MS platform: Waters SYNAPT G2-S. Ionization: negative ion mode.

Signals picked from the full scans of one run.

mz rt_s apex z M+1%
272.958 33 1.4e5 - -
274.956 33 3.6e4 - -
158.978 33 3.6e4 1 14
114.988 33 7.4e3 - -
164.934 35 2.2e4 - -
195.050 37 6.5e4 - -
124.007 38 1.6e4 1 4
149.045 40 1.2e5 - -
179.056 40 3.7e4 1 7
157.036 40 1.5e4 - -
131.035 40 7.7e3 - -
161.045 40 6.3e3 - -
133.014 41 3.1e4 - -
377.085 41 2.0e4 1 13
341.108 41 1.2e4 - -
155.046 41 6.5e3 - -
154.998 41 5.5e3 1 7
173.056 41 5.2e3 - -
166.017 42 2.1e5 - -
145.014 42 1.2e4 - -
271.990 42 1.1e4 - -
196.028 43 1.7e4 - -
405.027 44 2.8e4 1 14
421.001 44 1.7e4 1 11
224.023 44 8.3e3 - -
442.983 44 7.1e3 1 13
458.957 44 5.9e3 - -
191.019 46 1.7e6 1 5
111.008 46 9.0e5 1 4
173.008 46 7.0e4 1 5
130.998 46 8.9e3 1 5
254.981 47 1.3e5 1 6
175.024 47 2.9e4 1 6
467.090 48 1.9e4 1 20
129.019 49 5.7e4 1 4
147.029 49 4.1e4 1 5
424.048 50 1.0e4 1 15
217.035 50 7.4e3 1 7
243.061 51 7.1e4 - -
153.030 51 3.5e4 - -
167.020 52 2.5e5 1 4
177.040 52 1.7e4 - -
124.014 52 1.5e4 - -
204.051 52 5.6e3 1 5
128.035 52 5.0e3 - -
369.103 53 6.0e3 1 14
203.996 54 3.9e4 - -
180.033 54 3.3e4 - -
293.032 54 3.0e4 - -
205.034 54 9.5e3 - -
238.038 54 6.6e3 - -
249.006 55 1.5e4 - -
188.056 55 1.1e4 - -
343.077 55 5.4e3 - -
173.008 57 3.9e4 1 7
129.019 57 3.0e4 - -
264.000 57 8.1e3 - -
358.026 57 7.9e3 1 12
351.056 58 8.6e3 1 10
191.019 59 1.8e5 1 5
111.008 59 8.8e4 1 4
405.027 59 7.9e3 1 13
204.980 59 7.7e3 1 11
159.029 60 3.7e4 1 7
115.039 60 1.4e4 1 6
188.056 61 3.5e4 1 7
249.006 61 2.7e4 1 9
128.035 61 1.2e4 - -
220.975 61 8.7e3 - -
170.045 61 7.0e3 - -
144.066 61 5.4e3 1 7
205.035 62 3.1e4 1 7
285.061 62 1.5e4 1 12
359.098 62 1.3e4 1 16
125.024 62 1.3e4 - -
187.024 62 5.6e3 - -
222.991 64 1.4e5 - -
260.023 64 1.3e5 1 8
330.082 64 1.0e4 1 14
157.014 65 4.6e4 1 7
175.024 65 2.7e4 1 6
354.082 65 6.8e3 1 16
269.125 66 1.1e5 1 9
147.029 66 3.0e4 1 5
317.051 66 6.6e3 - -
117.019 66 5.5e3 - -
319.066 66 5.2e3 - -
481.070 68 6.1e3 1 23
174.076 68 6.0e3 - -
263.022 69 5.0e4 - -
250.058 69 1.0e4 - -
524.112 70 7.7e3 - -
507.134 71 7.2e3 - -
159.029 71 5.5e3 - -
381.012 72 3.0e4 1 15
440.082 72 1.4e4 1 19
205.035 72 1.3e4 1 7
192.981 72 1.2e4 1 5
245.113 72 1.1e4 - -
125.024 72 8.3e3 - -
359.072 72 7.7e3 - -
319.066 72 5.5e3 1 12
265.118 73 1.5e5 1 12
244.998 73 4.4e4 1 6
289.055 73 5.6e3 1 15
389.108 74 1.6e4 1 14
565.079 74 6.3e3 - -
308.080 74 6.1e3 1 13
324.072 75 1.1e5 1 12
227.067 75 7.6e3 - -
175.024 75 6.6e3 - -
113.024 75 6.1e3 - -
279.994 76 3.0e5 1 7
424.037 76 1.1e5 1 13
161.045 76 8.9e4 1 6
200.001 76 2.6e4 - -
218.996 76 1.6e4 1 8
143.034 76 1.2e4 1 5
263.076 76 6.7e3 1 11
188.986 76 5.7e3 - -
258.991 77 6.6e3 - -
173.008 80 9.8e3 1 7
129.019 80 7.1e3 1 6
267.073 80 5.1e3 - -
328.044 81 2.6e4 - -
174.076 81 8.8e3 1 9
204.980 82 2.4e5 1 5
188.001 82 1.1e5 1 6
125.023 82 2.0e4 1 8
319.066 83 4.5e4 1 11
358.077 83 1.5e4 1 15
234.991 83 1.3e4 - -
279.994 83 6.6e3 1 4
215.103 85 5.0e4 1 8
395.028 85 1.5e4 1 13
413.108 85 8.9e3 - -
173.092 85 6.3e3 - -
182.045 86 1.5e4 1 10
138.055 86 8.6e3 - -
263.022 86 5.7e3 - -
216.087 87 7.4e3 1 11
424.037 87 5.0e3 1 19
194.048 88 1.1e4 1 17
174.076 88 8.7e3 - -
463.108 90 3.0e4 - -
204.980 90 1.9e4 - -
329.087 90 1.3e4 - -
188.002 90 6.8e3 - -
230.114 91 2.7e4 - -
277.001 91 1.5e4 - -
296.947 91 9.2e3 1 11
187.108 91 9.0e3 - -
280.973 91 8.8e3 1 12
187.006 91 6.5e3 - -
289.055 91 5.0e3 - -
258.991 92 1.5e5 1 9
142.050 92 9.2e3 - -
215.001 92 5.9e3 1 11
203.996 92 5.0e3 - -
218.996 94 6.0e4 1 7
268.049 94 8.2e3 - -
238.020 94 6.7e3 1 7
162.022 94 5.1e3 1 5
338.090 95 8.0e3 1 12
315.071 95 7.2e3 - -
202.071 96 9.4e4 - -
211.037 96 1.0e4 - -
374.076 96 8.6e3 - -
246.991 96 8.4e3 - -
142.050 96 6.6e3 - -
252.054 96 6.2e3 - -
283.068 97 9.4e4 - -
336.072 97 2.8e4 - -
151.026 97 1.0e4 - -
263.022 97 7.8e3 - -
218.996 98 6.7e4 1 6
147.065 98 2.2e4 - -
253.082 98 6.8e3 - -
139.039 98 5.9e3 - -
131.034 99 1.8e4 - -
206.048 99 1.3e4 - -
264.054 99 1.1e4 1 9
111.008 99 9.9e3 - -
205.034 99 9.5e3 - -
301.055 101 5.9e5 - -
381.012 101 1.4e5 - -
215.103 101 5.1e4 - -
204.980 101 1.7e4 1 9
125.023 101 1.3e4 1 6
173.092 101 8.1e3 - -
323.037 101 7.5e3 - -
137.024 101 6.3e3 - -
203.001 102 4.4e4 - -
227.996 102 3.5e4 - -
331.066 102 2.1e4 1 15
283.140 102 1.6e4 - -
191.055 102 6.0e3 - -
411.108 103 1.6e4 - -
285.060 103 1.0e4 - -
252.086 103 7.9e3 - -
173.044 103 7.7e3 - -
258.043 103 5.4e3 - -
303.118 103 5.2e3 - -
142.050 103 5.2e3 - -
471.162 103 5.1e3 - -
113.023 104 2.9e4 1 5
246.991 104 1.8e4 - -
175.024 104 1.3e4 1 8
241.082 104 1.1e4 - -
249.060 104 1.1e4 - -
167.034 104 8.3e3 - -
235.081 104 8.3e3 - -
277.083 104 5.0e3 - -
380.061 105 4.0e5 - -
263.022 105 2.1e5 1 8
477.124 105 2.7e4 - -
382.066 105 9.0e3 - -
230.996 105 7.1e3 - -
183.066 105 6.8e3 - -
343.067 105 6.5e3 - -
386.119 105 5.4e3 - -
294.064 105 5.3e3 - -
507.134 106 1.6e5 - -
229.118 106 3.5e4 1 11
220.975 106 2.3e4 - -
183.029 106 1.8e4 - -
259.129 106 1.7e4 - -
188.092 106 1.4e4 1 9
139.039 106 6.5e3 - -
365.017 107 1.6e5 1 9
161.045 107 5.3e4 - -
274.002 107 3.7e4 - -
248.005 107 3.1e4 - -
244.027 107 2.8e4 - -
188.985 107 2.6e4 1 7
401.108 107 2.5e4 - -
220.064 107 2.2e4 - -
337.027 107 1.5e4 - -
477.087 107 8.8e3 - -
101.024 107 7.8e3 - -
178.983 107 5.7e3 - -
413.108 107 5.7e3 - -
295.129 108 1.7e5 1 12
206.996 108 3.4e4 - -
144.066 108 2.1e4 - -
287.124 108 2.0e4 - -
225.087 108 2.0e4 - -
214.071 108 1.8e4 - -
179.034 108 8.1e3 1 17
449.092 108 7.1e3 - -
271.129 108 6.8e3 - -
277.037 108 6.7e3 - -
409.079 108 6.2e3 - -
218.102 109 1.7e5 - -
357.081 109 1.7e5 - -
232.975 109 1.3e5 1 6
239.996 109 6.5e4 - -
279.994 109 5.3e4 - -
153.018 109 2.9e4 - -
324.092 109 2.7e4 1 14
263.076 109 2.5e4 - -
137.023 109 1.8e4 - -
279.107 109 9.7e3 - -
165.031 109 8.3e3 - -
200.001 109 8.1e3 - -
258.043 109 6.9e3 - -
328.066 109 5.8e3 - -
379.066 109 5.4e3 - -
233.011 110 1.6e5 1 7
315.071 110 1.1e5 1 12
218.996 110 3.0e4 - -
249.006 110 1.6e4 - -
265.085 110 1.2e4 - -
153.055 110 1.0e4 - -
277.001 110 9.7e3 - -
227.996 110 9.6e3 - -
299.124 110 8.9e3 - -
128.034 110 7.1e3 - -
197.045 110 6.3e3 - -
355.065 110 6.1e3 - -
262.985 110 5.1e3 - -
261.006 112 8.5e5 1 7
246.991 112 6.1e5 - -
167.034 112 9.2e4 - -
203.001 112 2.6e4 - -
303.071 112 2.3e4 1 12
152.011 112 1.7e4 - -
123.044 112 1.4e4 - -
181.050 112 1.3e4 - -
208.064 112 6.2e3 - -
308.080 113 3.0e4 - -
137.060 113 2.1e4 - -
395.028 113 6.5e3 - -
230.996 114 2.2e6 - -
204.981 114 6.9e5 1 5
151.039 114 1.3e5 - -
232.993 114 7.1e4 - -
125.024 114 6.0e4 1 6
204.029 114 5.1e4 - -
160.039 114 5.0e4 - -
187.006 114 8.2e3 - -
107.049 114 7.5e3 - -
258.991 115 6.7e4 1 9
216.980 115 2.7e4 - -
409.080 115 2.3e4 - -
202.017 115 1.9e4 - -
302.033 115 1.4e4 - -
179.034 115 9.2e3 - -
274.038 115 8.3e3 - -
415.086 115 5.2e3 - -
238.074 116 1.5e4 - -
188.986 117 2.3e6 1 5
109.029 117 2.7e5 1 5
286.002 117 4.3e4 - -
315.071 117 2.0e4 - -
400.961 117 6.9e3 - -
323.134 117 6.2e3 - -
181.050 118 3.9e4 1 8
163.039 118 9.0e3 - -
371.097 118 8.8e3 - -
218.996 118 6.1e3 - -
284.026 118 5.7e3 - -
274.092 119 1.6e4 - -
187.006 119 9.8e3 1 9
399.092 119 7.0e3 - -
304.049 119 5.0e3 - -
279.101 120 1.1e5 - -
144.045 120 4.3e4 1 9
324.071 120 2.5e4 1 13
303.017 120 1.9e4 - -
227.996 120 1.7e4 - -
414.139 120 1.5e4 - -
223.060 120 1.3e4 - -
188.035 120 1.3e4 - -
372.093 120 9.8e3 1 17
306.100 120 7.3e3 - -
215.996 120 5.9e3 - -
433.113 121 4.8e4 1 19
379.033 121 1.4e4 - -
137.024 121 7.8e3 - -
301.056 121 7.3e3 - -
355.066 121 7.0e3 1 19
313.056 121 6.3e3 - -
242.996 123 3.1e5 - -
247.027 123 1.2e5 1 7
285.060 123 9.4e4 1 10
163.039 123 8.4e4 1 8
278.106 123 1.6e4 - -
119.049 123 1.3e4 - -
167.070 123 1.1e4 - -
156.066 123 9.3e3 - -
329.086 123 9.0e3 - -
621.107 123 6.6e3 - -
205.071 123 6.5e3 - -
222.076 123 5.0e3 - -
336.071 124 2.5e5 1 12
673.150 124 1.0e5 - -
175.023 124 2.6e4 1 7
113.023 124 2.1e4 1 6
242.048 124 1.8e4 - -
293.014 124 1.6e4 1 12
675.155 124 6.8e3 - -
190.053 124 5.8e3 - -
172.990 125 7.8e5 1 5
273.006 125 3.7e5 1 8
275.021 125 9.9e4 1 10
193.049 125 7.9e4 1 9
272.058 125 5.1e4 - -
230.996 125 5.0e4 1 9
151.039 125 2.1e4 - -
333.027 125 1.1e4 1 13
178.026 125 6.2e3 - -
239.055 125 5.7e3 - -
258.990 126 1.1e5 1 8
179.033 126 2.7e4 1 8
270.990 126 1.2e4 1 12
248.095 126 1.1e4 - -
233.011 126 1.0e4 - -
135.044 126 7.8e3 1 10
408.089 127 1.6e5 - -
175.060 127 1.5e5 - -
158.081 127 7.3e4 1 7
582.087 127 3.3e4 1 20
341.086 127 3.1e4 1 16
115.039 127 2.1e4 - -
206.045 127 1.4e4 - -
293.122 127 1.3e4 1 14
162.055 127 1.0e4 - -
113.060 127 6.7e3 - -
313.085 128 3.1e4 - -
455.067 128 1.9e4 1 18
153.018 128 1.4e4 - -
319.138 128 6.4e3 - -
239.996 129 6.5e4 - -
160.039 129 3.4e4 - -
433.112 129 3.1e4 1 20
294.100 129 1.9e4 - -
218.996 129 9.9e3 - -
220.060 129 8.6e3 - -
348.128 129 7.2e3 1 17
